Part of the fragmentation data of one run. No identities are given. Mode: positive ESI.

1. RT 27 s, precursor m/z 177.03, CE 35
ABUNDANT (> 40 %) | 134.92
LESS ABUNDANT (10–40 %) | 148.98
LOW ABUNDANCE (≤ 10 %) | 159.17

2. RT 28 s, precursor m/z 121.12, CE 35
ABUNDANT (> 40 %) | 60.96; 79.06; 94.12; 103.97; 105.14; 109.55
LESS ABUNDANT (10–40 %) | 62.01; 80.09; 82.62; 87.80; 101.08; 107.47; 110.48; 112.69
LOW ABUNDANCE (≤ 10 %) | 93.25; 102.13; 106.15; 114.00

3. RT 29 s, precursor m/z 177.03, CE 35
ABUNDANT (> 40 %) | 135.05
LESS ABUNDANT (10–40 %) | 149.05; 159.12

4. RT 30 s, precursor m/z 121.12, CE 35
ABUNDANT (> 40 %) | 94.04; 104.03
LESS ABUNDANT (10–40 %) | 61.00; 61.99; 79.03; 101.17; 105.08
LOW ABUNDANCE (≤ 10 %) | 79.68; 88.13; 110.67; 113.90; 119.08

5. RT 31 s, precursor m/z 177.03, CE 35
ABUNDANT (> 40 %) | 134.96
LESS ABUNDANT (10–40 %) | 149.04
LOW ABUNDANCE (≤ 10 %) | 159.15

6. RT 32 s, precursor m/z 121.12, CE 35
ABUNDANT (> 40 %) | 101.02; 104.05
LESS ABUNDANT (10–40 %) | 61.10; 79.16; 88.05; 94.16; 102.03; 105.21; 106.07; 109.87; 111.10
LOW ABUNDANCE (≤ 10 %) | 61.97; 79.86; 92.49; 107.56; 113.24

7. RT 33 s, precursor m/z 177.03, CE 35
ABUNDANT (> 40 %) | 134.98
LESS ABUNDANT (10–40 %) | 149.07
LOW ABUNDANCE (≤ 10 %) | 159.04

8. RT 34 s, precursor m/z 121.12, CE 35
ABUNDANT (> 40 %) | 101.04; 103.93
LESS ABUNDANT (10–40 %) | 61.01; 62.05; 79.12; 79.90; 92.87; 94.07; 105.03
LOW ABUNDANCE (≤ 10 %) | 99.18; 107.16; 110.54

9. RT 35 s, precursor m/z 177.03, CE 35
ABUNDANT (> 40 %) | 135.00
LESS ABUNDANT (10–40 %) | 149.04
LOW ABUNDANCE (≤ 10 %) | 159.01

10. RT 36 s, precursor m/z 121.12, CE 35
ABUNDANT (> 40 %) | 103.92
LESS ABUNDANT (10–40 %) | 61.02; 62.06; 79.05; 79.97; 82.51; 88.03; 94.11; 101.30; 105.06; 107.29; 111.00; 112.62
LOW ABUNDANCE (≤ 10 %) | 81.85; 85.62; 97.24

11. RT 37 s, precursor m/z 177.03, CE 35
ABUNDANT (> 40 %) | 134.96
LESS ABUNDANT (10–40 %) | 149.01
LOW ABUNDANCE (≤ 10 %) | 159.12

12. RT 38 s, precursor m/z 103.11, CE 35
ABUNDANT (> 40 %) | 82.46; 91.46
LESS ABUNDANT (10–40 %) | 59.05; 60.99; 84.95; 86.10
LOW ABUNDANCE (≤ 10 %) | 60.05

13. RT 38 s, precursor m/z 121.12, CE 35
ABUNDANT (> 40 %) | 102.06; 103.80; 104.70; 113.25
LESS ABUNDANT (10–40 %) | 60.92; 62.07; 73.55; 79.31; 82.43; 88.01; 94.05; 100.99; 106.78; 110.85; 116.20
LOW ABUNDANCE (≤ 10 %) | 81.10; 109.81; 119.14

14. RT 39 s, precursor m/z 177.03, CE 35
ABUNDANT (> 40 %) | 134.92
LESS ABUNDANT (10–40 %) | 131.02; 148.98; 156.33; 159.13; 165.18
LOW ABUNDANCE (≤ 10 %) | 136.01; 154.14; 167.95

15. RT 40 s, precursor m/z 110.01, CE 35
ABUNDANT (> 40 %) | 65.95
LESS ABUNDANT (10–40 %) | 68.90; 81.96
LOW ABUNDANCE (≤ 10 %) | 89.50

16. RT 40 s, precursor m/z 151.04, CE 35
ABUNDANT (> 40 %) | 110.09

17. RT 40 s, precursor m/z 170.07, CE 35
ABUNDANT (> 40 %) | 110.00; 128.99
LESS ABUNDANT (10–40 %) | 146.96
LOW ABUNDANCE (≤ 10 %) | 127.93

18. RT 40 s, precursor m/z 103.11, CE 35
ABUNDANT (> 40 %) | 82.36; 91.27
LESS ABUNDANT (10–40 %) | 84.91
LOW ABUNDANCE (≤ 10 %) | 83.10; 86.09

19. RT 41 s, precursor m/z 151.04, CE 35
ABUNDANT (> 40 %) | 110.10

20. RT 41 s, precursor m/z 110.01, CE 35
ABUNDANT (> 40 %) | 65.96
LESS ABUNDANT (10–40 %) | 68.92; 81.97

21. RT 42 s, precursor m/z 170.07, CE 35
ABUNDANT (> 40 %) | 110.02; 129.00
LESS ABUNDANT (10–40 %) | 146.90
LOW ABUNDANCE (≤ 10 %) | 128.09

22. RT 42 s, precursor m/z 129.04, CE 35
ABUNDANT (> 40 %) | 87.05
LOW ABUNDANCE (≤ 10 %) | 112.07

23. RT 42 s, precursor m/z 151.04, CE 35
ABUNDANT (> 40 %) | 109.99

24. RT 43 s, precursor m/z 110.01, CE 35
ABUNDANT (> 40 %) | 65.96
LESS ABUNDANT (10–40 %) | 68.98; 81.98

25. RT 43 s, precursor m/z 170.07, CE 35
ABUNDANT (> 40 %) | 110.03; 129.01
LESS ABUNDANT (10–40 %) | 146.93
LOW ABUNDANCE (≤ 10 %) | 127.92

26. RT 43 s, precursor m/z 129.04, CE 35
ABUNDANT (> 40 %) | 87.07
LOW ABUNDANCE (≤ 10 %) | 111.01; 112.09

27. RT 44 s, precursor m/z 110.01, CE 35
ABUNDANT (> 40 %) | 65.92
LESS ABUNDANT (10–40 %) | 69.00; 81.96
LOW ABUNDANCE (≤ 10 %) | 89.37

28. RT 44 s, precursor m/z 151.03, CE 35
ABUNDANT (> 40 %) | 109.97
LOW ABUNDANCE (≤ 10 %) | 127.93

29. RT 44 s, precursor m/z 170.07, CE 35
ABUNDANT (> 40 %) | 110.01; 129.02
LESS ABUNDANT (10–40 %) | 146.99
LOW ABUNDANCE (≤ 10 %) | 128.13

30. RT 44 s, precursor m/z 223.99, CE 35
ABUNDANT (> 40 %) | 183.01
LESS ABUNDANT (10–40 %) | 200.85

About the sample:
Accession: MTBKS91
